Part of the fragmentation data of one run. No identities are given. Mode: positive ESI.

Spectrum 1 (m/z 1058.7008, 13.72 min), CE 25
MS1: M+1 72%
170.9963|6.9 184.0727|4.0 189.0063|4.4 219.0173|4.5 261.0276|59.2 279.0381|85.4 302.0536|7.3 321.0482|21.0 321.0861|5.5 492.3714|19.0 504.3724|4.9 506.3874|4.8 654.4239|100.0 774.4690|5.1 892.6500|6.6 994.6872|6.0 998.7357|4.0 1012.6955|15.8

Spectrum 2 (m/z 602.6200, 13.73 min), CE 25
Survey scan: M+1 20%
81.0702|1.7 83.0859|1.1 95.0858|2.3 97.1014|1.3 109.1012|1.6 234.2210|1.0 236.2369|1.7 252.2679|100.0 262.2525|1.6 264.2679|2.9 265.2721|1.7 368.3877|2.0 602.6216|19.5

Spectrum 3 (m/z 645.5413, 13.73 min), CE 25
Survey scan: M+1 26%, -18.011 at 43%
83.0858|0.6 97.1015|0.7 262.2530|0.9 263.2568|0.8 264.2677|1.2 265.2722|1.1 313.2727|1.1 335.2547|0.5 367.3190|0.5 389.3004|0.5 645.5381|100.0

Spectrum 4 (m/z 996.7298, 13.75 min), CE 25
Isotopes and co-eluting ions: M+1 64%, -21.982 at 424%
834.6794|0.6 996.7288|100.0

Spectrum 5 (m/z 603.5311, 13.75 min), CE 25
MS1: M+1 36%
81.0701|0.5 95.0856|0.7 252.2682|8.4 253.2714|6.1 603.5306|100.0

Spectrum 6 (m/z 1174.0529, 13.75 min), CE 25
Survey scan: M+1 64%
186.0745|1.2 204.0861|2.6 213.8068|1.2 264.2680|4.0 278.2829|1.0 577.5153|40.7 619.5258|100.0 646.6465|1.7 1011.7503|5.5

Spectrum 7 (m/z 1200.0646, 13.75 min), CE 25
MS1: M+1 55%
577.5132|1.2 602.5173|1.2 603.5308|89.7 619.5259|100.0 645.5401|7.7 996.7217|1.0

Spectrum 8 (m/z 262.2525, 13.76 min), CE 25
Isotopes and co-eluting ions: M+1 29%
82.0654|1.2 262.2523|100.0

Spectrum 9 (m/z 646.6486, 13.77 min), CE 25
133.1010|1.8 147.1165|11.4 161.1321|1.3 189.1634|9.0 262.2531|2.0 264.2681|12.0 282.2785|1.9 291.1137|11.7 295.1818|2.1 329.1657|3.1 347.1763|42.7 385.2285|15.5 403.2394|8.1 423.2065|3.2 441.2907|100.0 479.2685|2.8 535.3347|2.9 591.3948|25.9

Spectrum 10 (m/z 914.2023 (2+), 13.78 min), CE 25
86.0968|7.9 184.0730|18.2 279.0381|6.5 283.9972|4.3 392.3875|4.1 598.3838|9.2 598.8853|6.6 614.6226|9.8 615.6246|4.6 630.3839|5.6 632.6329|9.6 633.6323|4.4 648.3913|29.5 654.4246|5.3 868.6099|4.4 914.1973|100.0 1136.6917|9.0 1137.6903|5.9

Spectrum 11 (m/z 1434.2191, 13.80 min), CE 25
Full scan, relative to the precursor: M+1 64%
86.0968|10.4 146.9816|6.5 184.0726|1.2 614.6216|1.1 632.6332|1.1 654.6143|73.6 655.6158|1.4 778.6060|95.2 779.6140|3.0 837.6796|100.0 838.6813|2.4

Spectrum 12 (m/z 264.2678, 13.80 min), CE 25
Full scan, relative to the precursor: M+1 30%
82.0653|1.3 264.2680|100.0

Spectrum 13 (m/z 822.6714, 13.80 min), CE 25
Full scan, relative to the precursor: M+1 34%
86.0968|3.8 124.9996|1.5 184.0729|100.0 822.6722|5.7

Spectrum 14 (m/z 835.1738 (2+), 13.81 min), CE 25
86.0968|18.1 184.0730|11.9 392.3879|10.8 518.8597|15.4 519.3608|8.3 614.6223|30.2 615.6259|12.8 632.6327|30.8 633.6362|13.6 776.5925|5.1 794.5717|6.5 805.1360|18.0 805.6370|24.6 806.1365|9.1 835.1732|100.0 918.5645|4.9 977.6377|38.5 978.6406|21.3

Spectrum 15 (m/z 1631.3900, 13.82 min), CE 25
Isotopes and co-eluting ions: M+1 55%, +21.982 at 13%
86.0968|3.0 104.1072|1.7 124.9998|1.6 184.0729|100.0 185.0765|5.9 198.0886|1.1 815.6986|5.9 816.7018|5.9 1631.3922|1.7

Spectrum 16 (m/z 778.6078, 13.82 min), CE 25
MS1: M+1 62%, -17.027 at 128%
146.9814|14.1 184.0730|1.0 614.6220|2.8 632.6328|1.7 654.6136|100.0 778.6057|60.5

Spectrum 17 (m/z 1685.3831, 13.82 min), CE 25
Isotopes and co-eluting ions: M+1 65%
86.0968|4.5 104.1072|2.3 124.9998|1.6 184.0729|100.0 198.0886|1.7 438.0607|1.5 815.6985|4.9 870.6929|9.1 1053.7576|1.8 1685.3816|2.2

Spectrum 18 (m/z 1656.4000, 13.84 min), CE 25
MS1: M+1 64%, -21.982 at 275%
86.0968|5.7 104.1072|2.9 184.0729|100.0 198.0887|2.4 438.0607|1.6 654.6141|1.6 655.6183|3.5 656.6213|3.2 657.6236|1.6 779.6100|3.6 780.6132|4.1 781.6161|2.6 815.6982|4.4 838.6835|4.0 839.6866|4.7 840.6898|3.8 841.7093|4.8 1656.3883|1.9

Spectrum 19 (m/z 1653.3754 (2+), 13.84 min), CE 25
86.0968|16.0 146.9815|4.0 184.0730|1.4 198.0886|5.9 654.6143|38.2 655.6179|25.4 656.6215|1.3 778.6060|73.2 779.6096|53.8 780.6127|2.6 837.6790|100.0 838.6827|81.4 839.6859|4.4 1653.3750|11.2

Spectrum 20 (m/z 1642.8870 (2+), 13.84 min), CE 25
86.0968|14.0 104.1071|17.3 184.0729|100.0 185.0764|6.4 198.0886|18.1 632.6320|4.1 654.6147|4.8 778.6064|8.6 779.6095|6.6 815.6979|4.8 816.7008|3.6 827.1846|7.8 827.6847|9.8 828.1837|4.1 837.6796|10.8 838.6836|9.7 1235.0189|8.1 1235.5220|7.2

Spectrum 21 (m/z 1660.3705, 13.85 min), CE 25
86.0968|4.3 104.1072|2.3 124.9998|1.6 184.0728|100.0 185.0764|6.4 198.0886|1.8 778.6067|1.2 815.6979|2.6 816.7015|2.5 837.6799|1.2 844.6768|4.4 845.6805|4.5 1660.3710|2.3

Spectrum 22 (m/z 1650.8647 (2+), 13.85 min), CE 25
86.0968|36.5 104.1071|46.0 184.0730|53.5 198.0886|60.2 632.6326|24.1 633.6360|16.0 805.6375|25.1 806.1371|19.3 834.6737|45.6 835.1736|100.0 835.6740|88.5 836.1755|26.5 977.6373|27.1 978.6407|24.5 1242.5176|33.2 1243.0197|56.8 1243.5222|35.7 1650.8641|33.9

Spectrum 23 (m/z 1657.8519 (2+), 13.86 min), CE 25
86.0968|4.4 104.1072|4.0 124.9998|1.4 184.0729|100.0 185.0765|6.0 198.0887|2.3 378.9872|2.8 438.0607|8.0 815.6990|4.7 816.7014|3.8 839.6864|1.2 840.6909|1.3 841.7087|2.6 842.7140|2.5 1051.6746|2.5 1052.6788|2.2

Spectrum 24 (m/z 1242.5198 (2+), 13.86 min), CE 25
86.0968|20.8 104.1071|24.7 184.0730|14.6 198.0886|16.5 518.8596|13.7 519.3610|7.4 614.6219|17.4 615.6259|7.2 632.6326|23.1 633.6363|9.6 805.1351|16.5 805.6360|20.0 834.6727|72.2 835.1730|100.0 835.6727|27.3 977.6373|28.6 978.6404|13.9 1242.5122|77.9

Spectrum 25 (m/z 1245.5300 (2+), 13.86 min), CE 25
86.0968|13.8 146.9816|5.3 184.0733|2.3 198.0885|2.3 632.6340|1.1 654.6146|52.7 655.6180|19.8 656.6216|2.0 778.6067|84.1 779.6100|33.1 780.6118|3.9 837.6799|100.0 838.6836|45.8 839.6852|6.0 1652.3752|2.2 1653.3833|2.8

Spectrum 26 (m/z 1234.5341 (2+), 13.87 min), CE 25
86.0968|14.3 104.1071|16.4 184.0730|100.0 198.0885|7.4 614.6221|6.2 632.6331|8.8 654.6142|9.4 778.6064|16.7 779.6071|6.4 815.6966|6.7 826.6829|17.0 827.1839|21.7 827.6836|8.6 837.6796|21.9 838.6844|10.4 918.7174|8.8 961.6594|10.4 1234.5453|50.7

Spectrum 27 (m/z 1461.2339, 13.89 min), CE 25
78.0874|1.9 86.0968|22.5 104.1068|3.3 146.9817|10.2 340.2372|2.2 518.4391|2.2 617.7024|2.4 633.6364|2.2 654.6151|66.9 655.6179|62.3 656.6138|2.3 704.6832|2.6 778.6071|87.3 779.6093|79.3 837.6810|74.3 838.6829|100.0 1165.2969|2.5

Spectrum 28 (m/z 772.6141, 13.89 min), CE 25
86.0968|3.0 124.9998|1.4 184.0729|100.0 239.0944|1.3 367.3201|3.3 395.3521|2.4 631.5621|1.1 772.6204|4.7

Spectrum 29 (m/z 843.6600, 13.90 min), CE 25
86.0968|4.0 104.1072|3.4 124.9998|1.8 184.0729|100.0 185.0764|17.3 186.0775|4.5 211.0328|1.3 527.8444|1.0 633.3893|2.4

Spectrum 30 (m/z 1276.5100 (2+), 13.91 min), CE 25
86.0968|23.5 104.1071|7.8 146.9815|6.0 184.0727|4.5 654.6141|59.8 655.6172|22.0 778.6066|85.8 779.6096|34.7 780.6185|5.7 794.5755|4.4 837.6794|100.0 838.6833|48.5 839.6852|8.6 899.6489|11.3 900.6553|5.7 977.6355|8.7 1609.2675|9.1 1610.2572|9.0

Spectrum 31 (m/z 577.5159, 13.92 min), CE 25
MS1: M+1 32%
81.0703|5.5 83.0859|5.7 85.1015|3.4 95.0858|8.7 97.1014|4.6 107.0853|1.0 109.1013|5.2 111.1168|1.8 121.1013|2.8 123.1168|2.3 135.1168|2.8 137.1321|1.2 149.1321|1.3 165.1630|1.0 239.2367|2.9 247.2411|1.3 265.2512|3.8 577.5155|100.0

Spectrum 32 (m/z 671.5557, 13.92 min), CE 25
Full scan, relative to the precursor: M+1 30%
339.2889|1.5 361.2708|1.3 367.3192|0.8 389.3025|0.7 671.5638|100.0

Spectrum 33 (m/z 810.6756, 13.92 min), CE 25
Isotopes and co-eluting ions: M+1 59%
81.0703|1.8 86.0968|4.6 146.9815|11.2 184.0730|34.3 247.2411|2.0 252.2682|16.9 264.2680|100.0 282.2786|7.1 366.3721|2.1 384.3825|4.6 419.3503|4.4 605.5477|3.4 618.6172|7.0 627.5157|6.9 630.6171|38.2 632.6318|9.5 648.6282|9.5 751.5273|5.8

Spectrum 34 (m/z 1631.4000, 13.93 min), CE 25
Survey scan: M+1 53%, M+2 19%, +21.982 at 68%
86.0968|3.5 104.1072|1.7 124.9998|1.7 184.0729|100.0 185.0765|5.8 198.0887|1.2 815.6987|4.6 816.7016|4.9 1631.3951|1.4

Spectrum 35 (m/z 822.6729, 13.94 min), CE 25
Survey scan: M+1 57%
86.0967|4.6 124.9998|1.8 146.9816|3.6 184.0729|100.0 523.4749|1.3 763.5587|4.6 822.6724|13.5

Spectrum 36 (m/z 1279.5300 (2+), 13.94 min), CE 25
86.0967|16.5 104.1071|4.6 146.9816|4.6 184.0731|2.9 239.0950|1.7 299.0611|1.9 355.0712|1.5 654.6146|46.3 655.6179|18.0 656.6108|2.8 778.6069|76.1 779.6101|34.5 780.6165|5.8 837.6800|100.0 838.6837|54.5 839.6871|8.0 1652.3512|2.4 1653.3795|5.2

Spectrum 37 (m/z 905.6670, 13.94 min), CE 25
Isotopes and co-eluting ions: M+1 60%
86.0968|15.6 104.1072|2.3 146.9816|9.1 184.0730|15.1 185.0766|1.7 273.9691|1.9 274.0291|3.1 292.0394|4.6 614.6221|1.4 624.6041|3.4 632.6357|1.8 654.6143|91.1 655.6199|1.4 778.6064|100.0 779.6059|1.8 837.6796|89.5 838.6854|2.2 905.6552|12.1

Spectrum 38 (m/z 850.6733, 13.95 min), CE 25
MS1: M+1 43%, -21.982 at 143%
86.0967|1.7 146.9815|2.2 164.0079|1.6 184.0729|10.3 185.0770|0.8 551.5011|0.8 577.5168|1.4 599.4988|0.7 645.6161|0.8 667.6107|1.8 687.6271|0.5 709.6083|1.3 782.5656|1.1 791.5934|5.0 850.6712|100.0

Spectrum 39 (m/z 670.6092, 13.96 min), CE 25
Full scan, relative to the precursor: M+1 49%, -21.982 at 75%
670.6091|100.0

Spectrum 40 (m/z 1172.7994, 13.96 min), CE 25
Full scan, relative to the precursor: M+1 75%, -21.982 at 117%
1010.7457|9.5 1172.7971|100.0

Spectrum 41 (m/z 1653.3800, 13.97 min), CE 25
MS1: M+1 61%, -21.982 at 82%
86.0968|23.4 87.0994|1.2 104.1072|2.6 146.9814|11.0 184.0731|1.8 198.0884|7.1 614.6234|1.3 632.6292|1.3 654.6143|71.8 655.6176|52.5 656.6229|1.7 778.6064|87.1 779.6094|74.0 780.6114|2.4 837.6794|100.0 838.6827|90.1 839.6867|2.9 1653.3774|6.3

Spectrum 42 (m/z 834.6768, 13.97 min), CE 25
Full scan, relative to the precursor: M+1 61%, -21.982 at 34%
86.0968|1.3 146.9812|0.6 184.0729|2.7 392.3889|0.8 518.8583|0.7 614.6215|2.1 615.6263|0.5 632.6326|1.5 794.5678|0.6 805.1340|1.1 805.6368|1.0 834.6765|100.0

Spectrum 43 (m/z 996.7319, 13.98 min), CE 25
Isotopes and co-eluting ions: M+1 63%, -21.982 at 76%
86.0967|0.8 104.1070|0.7 184.0726|1.7 305.9791|1.6 648.3951|0.6 698.3671|2.1 834.6824|0.6 928.6535|0.8 996.7299|100.0

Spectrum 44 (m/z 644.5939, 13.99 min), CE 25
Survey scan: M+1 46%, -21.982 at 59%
264.2679|0.8 644.5935|100.0

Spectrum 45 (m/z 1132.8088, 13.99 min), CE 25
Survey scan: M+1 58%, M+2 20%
85.0287|3.2 104.1066|2.0 145.0493|2.3 252.2680|10.2 264.2679|100.0 266.2838|2.7 278.2835|26.4 282.2786|10.0 292.2990|4.6 296.2943|3.3 382.4028|2.9 616.6398|4.2 628.6378|18.2 630.6530|9.1 646.6484|26.9 808.7015|3.3 970.7549|4.8 1132.8066|26.9

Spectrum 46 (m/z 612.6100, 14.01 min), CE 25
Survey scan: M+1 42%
264.2679|100.0 612.6065|13.5

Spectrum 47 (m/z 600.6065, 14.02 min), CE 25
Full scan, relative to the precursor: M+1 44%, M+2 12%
81.0703|1.6 83.0859|1.1 95.0858|1.8 97.1015|1.1 109.1013|1.4 252.2679|100.0 378.3720|2.1 600.6065|17.4

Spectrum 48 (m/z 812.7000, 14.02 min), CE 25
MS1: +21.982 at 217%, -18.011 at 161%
86.0969|2.5 146.9811|3.0 184.0729|28.9 185.0760|1.2 207.9976|3.7 250.2521|2.6 252.2680|8.1 264.2679|100.0 278.2827|1.3 282.2783|10.7 368.3892|2.6 602.6226|2.1 607.5957|1.3 614.6224|8.3 616.6361|3.1 632.6323|17.5 753.5845|5.0 794.6843|12.2

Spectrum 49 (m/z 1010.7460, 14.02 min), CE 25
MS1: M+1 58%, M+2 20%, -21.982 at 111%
848.6957|0.8 1010.7444|100.0

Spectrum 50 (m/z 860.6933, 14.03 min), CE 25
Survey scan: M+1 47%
184.0730|3.5 860.6920|100.0

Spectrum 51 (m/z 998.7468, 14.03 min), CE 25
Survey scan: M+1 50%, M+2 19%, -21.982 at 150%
184.0729|2.1 836.6902|0.7 998.7437|100.0

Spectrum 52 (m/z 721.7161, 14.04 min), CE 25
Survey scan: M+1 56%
88.1124|3.3 184.0730|75.4 185.0757|10.9 252.2689|9.4 264.2680|100.0 282.2788|12.0 597.1324|3.1 600.5994|2.7 612.6071|7.7 630.6180|36.8

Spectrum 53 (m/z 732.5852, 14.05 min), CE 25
86.0968|2.9 124.9998|1.0 184.0729|100.0 430.3347|43.7 448.3454|36.3 471.3622|3.7 490.3931|3.2 638.5533|2.0

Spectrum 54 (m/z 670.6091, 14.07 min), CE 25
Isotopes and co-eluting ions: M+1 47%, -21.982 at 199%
670.6088|100.0

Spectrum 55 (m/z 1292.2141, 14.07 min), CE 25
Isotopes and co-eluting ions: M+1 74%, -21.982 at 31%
644.5939|53.3 670.6093|100.0

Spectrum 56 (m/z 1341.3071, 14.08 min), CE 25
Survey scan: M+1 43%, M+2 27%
86.0969|2.3 104.1073|2.4 215.1380|2.4 252.2682|5.8 264.2681|100.0 282.2787|12.5 301.8073|2.4 600.6039|4.2 612.6050|11.7 630.6169|79.8 631.6207|2.6 670.6125|1.7 837.6702|2.0 1041.9127|3.9 1058.9141|1.5 1059.9200|5.2 1305.1600|2.7 1323.1726|5.0

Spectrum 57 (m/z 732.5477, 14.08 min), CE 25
86.0968|2.5 124.9999|1.2 184.0729|100.0 430.3347|37.7 448.3452|30.8 471.3615|3.3 490.3924|3.3 638.5534|1.4 732.5586|13.2

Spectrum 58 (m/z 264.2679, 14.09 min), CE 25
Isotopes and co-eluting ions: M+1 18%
82.0656|1.6 264.2679|100.0

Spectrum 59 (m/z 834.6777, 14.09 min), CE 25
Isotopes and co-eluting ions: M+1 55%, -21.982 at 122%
834.6762|100.0

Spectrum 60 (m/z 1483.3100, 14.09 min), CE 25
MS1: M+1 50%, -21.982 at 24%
834.6772|84.9 835.6804|100.0 836.6776|1.2 860.6918|4.2 861.6963|5.3

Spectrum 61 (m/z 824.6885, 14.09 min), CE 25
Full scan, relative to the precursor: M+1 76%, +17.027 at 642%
86.0968|4.5 120.9661|14.5 125.0001|1.5 145.9977|1.2 146.9815|1.7 164.0080|33.1 184.0729|100.0 185.0765|2.2 264.2681|1.9 265.2745|1.2 441.2333|1.1 641.6027|2.0 661.6121|13.6 683.5933|23.0 765.5853|4.0 781.5705|11.1

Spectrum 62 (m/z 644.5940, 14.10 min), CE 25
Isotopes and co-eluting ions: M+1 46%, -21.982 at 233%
644.5931|100.0

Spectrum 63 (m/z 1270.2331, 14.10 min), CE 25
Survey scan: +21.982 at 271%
236.2366|1.5 252.2680|7.3 264.2679|100.0 282.2784|13.6 574.5950|1.3 586.5901|4.9 600.6072|1.7 604.6016|21.9 612.6063|5.5 630.6170|24.8 645.5925|1.2 646.6012|2.6 647.6006|1.7

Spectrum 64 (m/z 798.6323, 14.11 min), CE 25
86.0968|4.5 184.0729|100.0 185.0761|4.6 252.2684|2.3 253.2719|2.9 264.2681|24.2 265.2715|36.4 266.2748|22.6 267.2781|6.6 282.2780|2.0 283.2829|3.0 284.2858|2.2 339.2891|7.0 393.3355|7.6 407.3510|2.7 409.3643|2.0 616.6318|2.5 618.6375|4.8

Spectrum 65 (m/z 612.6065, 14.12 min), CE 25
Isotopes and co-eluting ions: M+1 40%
264.2679|100.0 612.6063|14.4

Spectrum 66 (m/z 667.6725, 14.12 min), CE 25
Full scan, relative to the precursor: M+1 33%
236.2370|6.1 250.2518|2.2 252.2683|8.8 264.2679|100.0 265.2717|11.6 282.2784|13.1 283.2833|2.1 340.3578|2.3 574.5889|2.2 586.5887|7.3 587.5951|2.2 604.6017|33.7 605.6039|9.6 632.5652|1.3 649.6610|3.2

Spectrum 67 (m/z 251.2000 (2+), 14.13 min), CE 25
81.0703|6.1 93.0702|4.2 95.0857|7.7 107.0856|5.2 109.1013|5.2 113.0961|5.2 119.0855|5.4 121.1011|9.3 127.1117|4.6 133.1008|7.0 135.0804|7.5 135.1165|5.6 147.1165|4.0 149.0960|4.4 191.1789|4.1 215.1790|18.8 233.1897|20.0 251.2000|100.0

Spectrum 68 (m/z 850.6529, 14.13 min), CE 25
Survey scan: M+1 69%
86.0966|0.5 120.9659|0.9 146.9809|0.7 164.0079|1.8 184.0729|4.7 213.8896|0.6 492.3723|0.9 577.5187|0.7 687.6221|0.8 709.6099|1.5 791.5840|1.2 807.5944|0.8 850.6508|100.0

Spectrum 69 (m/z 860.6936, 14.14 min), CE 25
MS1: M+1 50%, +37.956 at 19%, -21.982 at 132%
184.0730|10.7 185.0764|1.9 186.0774|0.7 264.2687|0.5 265.2720|0.5 860.6925|100.0

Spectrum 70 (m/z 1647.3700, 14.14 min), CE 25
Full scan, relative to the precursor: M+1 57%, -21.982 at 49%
834.6766|100.0 835.6796|98.4

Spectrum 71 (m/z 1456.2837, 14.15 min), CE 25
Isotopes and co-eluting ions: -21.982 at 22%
834.6767|100.0 835.6791|1.5

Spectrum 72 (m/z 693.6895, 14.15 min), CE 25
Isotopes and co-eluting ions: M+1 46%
88.1122|2.5 95.0855|1.6 135.1163|1.2 184.0728|9.5 185.0767|1.7 252.2684|9.0 253.2706|1.5 264.2679|100.0 265.2715|14.8 280.2628|2.0 282.2785|15.0 283.2817|2.1 301.8502|1.5 600.6105|2.9 612.6056|8.2 613.6083|3.5 630.6171|27.6 631.6198|13.7

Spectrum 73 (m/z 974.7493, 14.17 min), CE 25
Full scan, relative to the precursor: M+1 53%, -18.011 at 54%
86.0968|4.1 124.9998|2.0 184.0729|100.0 264.2680|13.5 282.2792|1.5 614.6227|1.7 632.6328|4.8 956.7463|1.2

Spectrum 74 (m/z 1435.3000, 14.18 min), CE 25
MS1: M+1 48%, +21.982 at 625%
184.0736|1.6 252.2685|5.4 253.2724|2.1 264.2681|100.0 265.2714|26.3 282.2780|10.3 283.2810|3.1 301.8530|2.4 602.6202|2.5 604.6040|1.6 614.6228|9.7 615.6267|11.0 616.6349|2.0 617.6411|3.0 632.6316|21.9 633.6357|22.6 794.6847|20.1 795.6906|24.7

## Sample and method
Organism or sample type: Homo sapiens
Mass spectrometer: ABI Sciex 6600 TripleTOF
Sample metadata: genotype: wild type; material: Cultured cells; strain: PLC/PRF/5 (PLC) hepatocellular carcinoma cell line; chromatography: HILIC; ACQUITY UPLC BEH Amide (100 x 2.1mm,1.7um)
Project: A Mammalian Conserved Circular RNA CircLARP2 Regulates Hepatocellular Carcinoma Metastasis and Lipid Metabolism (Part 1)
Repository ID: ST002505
